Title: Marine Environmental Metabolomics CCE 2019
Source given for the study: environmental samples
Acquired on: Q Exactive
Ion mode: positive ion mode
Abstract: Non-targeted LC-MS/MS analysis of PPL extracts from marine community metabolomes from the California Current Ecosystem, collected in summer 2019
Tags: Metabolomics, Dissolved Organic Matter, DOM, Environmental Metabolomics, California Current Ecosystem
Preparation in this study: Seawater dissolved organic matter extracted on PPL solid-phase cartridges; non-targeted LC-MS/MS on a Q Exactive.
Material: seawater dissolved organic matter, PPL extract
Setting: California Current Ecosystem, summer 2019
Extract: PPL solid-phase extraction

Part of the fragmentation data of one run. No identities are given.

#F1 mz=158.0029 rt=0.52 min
125.0026 100
106.9922 96
97.0080 60
78.9976 25

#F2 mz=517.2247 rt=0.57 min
264.8520 5
254.8243 7
216.9227 19
206.8939 21
196.8652 11
138.9066 4
90.9771 17
82.9456 10
80.9485 100

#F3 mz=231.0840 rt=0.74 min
231.0841 100
213.1246 3
185.1326 3
185.0958 2
171.1175 5
157.1013 3
146.0815 5
129.0700 2
125.0599 2
86.0969 4

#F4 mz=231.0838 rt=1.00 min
231.0834 100
213.0663 6
185.1324 7
185.0956 5
126.0550 6
114.0552 5
111.0441 7
86.0970 7
84.0813 9
83.0500 6

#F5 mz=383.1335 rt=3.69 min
366.1147 44
365.1301 100
347.1147 56
337.1313 53
319.1194 79
301.1078 60
273.1129 63
231.1012 53
227.1069 44
213.0914 49

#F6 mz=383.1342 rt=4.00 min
383.1387 86
365.1231 94
347.1140 89
319.1195 97
301.1077 71
231.1011 65
227.1066 65
141.0911 96
109.0652 100
81.0705 93

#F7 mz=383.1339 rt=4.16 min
383.1388 77
366.1618 60
365.1219 100
347.1133 71
319.1187 88
301.1436 60
301.1077 78
273.1129 65
259.0948 55
231.1007 58

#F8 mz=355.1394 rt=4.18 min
338.1263 61
337.1319 90
319.1184 78
291.1234 100
273.1125 74
245.1172 83
231.1015 82
203.1064 56
189.0909 58
133.1013 59

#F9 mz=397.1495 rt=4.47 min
397.1547 80
379.1387 100
365.1326 60
361.1284 73
333.1341 82
315.1230 67
301.1081 56
287.1281 60
273.1124 70
227.1070 61

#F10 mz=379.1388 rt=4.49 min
361.1711 63
361.1314 100
347.1614 83
347.1234 97
333.1362 67
315.1245 78
287.1295 53
255.1006 46
241.1216 46
227.1063 48

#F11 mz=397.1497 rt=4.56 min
397.1549 68
379.1390 100
365.1337 61
361.1255 73
333.1353 89
319.1205 61
315.1240 72
287.1291 67
231.1013 55
227.1068 59

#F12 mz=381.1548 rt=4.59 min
363.1478 100
349.1389 59
345.1348 73
335.1522 47
317.1396 86
299.1287 64
271.1335 51
257.1167 63
229.1220 59
215.1066 55

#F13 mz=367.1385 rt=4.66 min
367.1426 95
349.1310 100
335.1226 64
331.1188 61
321.1349 67
303.1244 90
285.1129 67
257.1170 70
243.1014 64
215.1067 69

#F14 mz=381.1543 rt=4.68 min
381.1580 100
363.1453 93
349.1391 57
345.1339 64
317.1393 93
303.1255 55
299.1282 63
271.1334 62
257.1167 57
229.1223 58

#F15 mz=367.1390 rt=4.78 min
367.1420 97
349.1308 90
331.1180 65
321.1347 71
303.1240 100
257.1169 89
243.1014 84
229.1219 69
215.1068 67
157.1021 67

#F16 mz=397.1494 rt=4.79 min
397.1471 97
379.1376 100
361.1256 70
333.1341 97
319.1193 65
315.1229 77
301.1068 69
287.1283 65
273.1124 83
213.0914 65

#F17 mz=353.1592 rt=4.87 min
335.1514 99
317.1392 90
289.1443 100
289.1085 69
271.1333 73
243.1378 66
229.1221 75
215.1066 77
201.0912 60
173.0963 69

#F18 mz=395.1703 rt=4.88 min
377.1631 100
377.1242 50
363.1152 68
359.1504 79
331.1552 68
331.1189 53
313.1438 69
271.1333 64
257.1166 51
229.1222 58

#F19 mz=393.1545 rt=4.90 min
375.1460 100
361.1379 60
357.1310 57
347.1513 76
329.1394 93
315.1249 60
311.1287 56
301.1449 56
283.1335 55
269.1178 68

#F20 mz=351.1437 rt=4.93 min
351.1479 100
333.1361 63
319.1279 44
315.1236 44
305.1397 54
287.1287 71
273.1137 40
259.1326 41
241.1221 44
227.1069 49

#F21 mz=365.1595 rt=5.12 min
365.1647 100
347.1510 73
333.1440 67
329.1392 55
319.1552 45
301.1443 71
287.1289 45
259.1070 73
255.1380 43
241.1219 54

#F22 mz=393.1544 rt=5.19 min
393.1588 100
375.1424 57
361.1375 38
347.1494 48
329.1391 52
315.1240 34
311.1281 33
283.1328 36
269.1174 37
241.1220 35

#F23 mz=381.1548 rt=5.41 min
381.1524 77
363.1449 93
345.1334 69
317.1392 85
303.1240 64
271.1335 64
257.1167 66
229.1221 68
215.1067 64
164.0706 100

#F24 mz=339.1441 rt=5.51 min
321.1339 91
303.1231 69
293.1393 71
275.1282 92
261.1115 94
219.1014 89
215.1065 100
187.1119 81
173.0962 97
145.1013 74

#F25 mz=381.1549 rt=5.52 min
381.1532 79
363.1463 95
345.1333 59
317.1386 75
303.1245 63
299.1280 61
271.1329 59
257.1171 66
229.1225 62
84.0814 100

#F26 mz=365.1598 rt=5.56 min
365.1639 100
347.1497 90
329.1388 46
319.1550 60
301.1439 81
287.1284 53
259.1333 50
255.1380 45
241.1222 62
227.1068 44

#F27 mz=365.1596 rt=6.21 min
365.1603 100
347.1493 83
319.1545 61
301.1436 72
287.1281 73
259.1324 52
245.1171 54
241.1225 57
157.1015 52
84.0814 63

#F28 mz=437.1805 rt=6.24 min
437.1866 100
419.1685 49
405.1644 51
359.1508 48
313.1441 59
299.1284 46
253.1228 44
239.1071 41
119.0858 43
107.0862 43

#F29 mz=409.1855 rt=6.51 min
391.1776 94
345.1707 93
331.1553 93
313.1441 100
299.1285 81
285.1492 100
271.1337 88
257.1171 80
243.1383 74
107.0860 80

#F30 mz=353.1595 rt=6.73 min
353.1570 81
307.1548 51
275.1282 82
229.1223 64
217.1547 71
215.1070 74
187.1117 51
173.0961 58
100.0761 100
81.0705 56
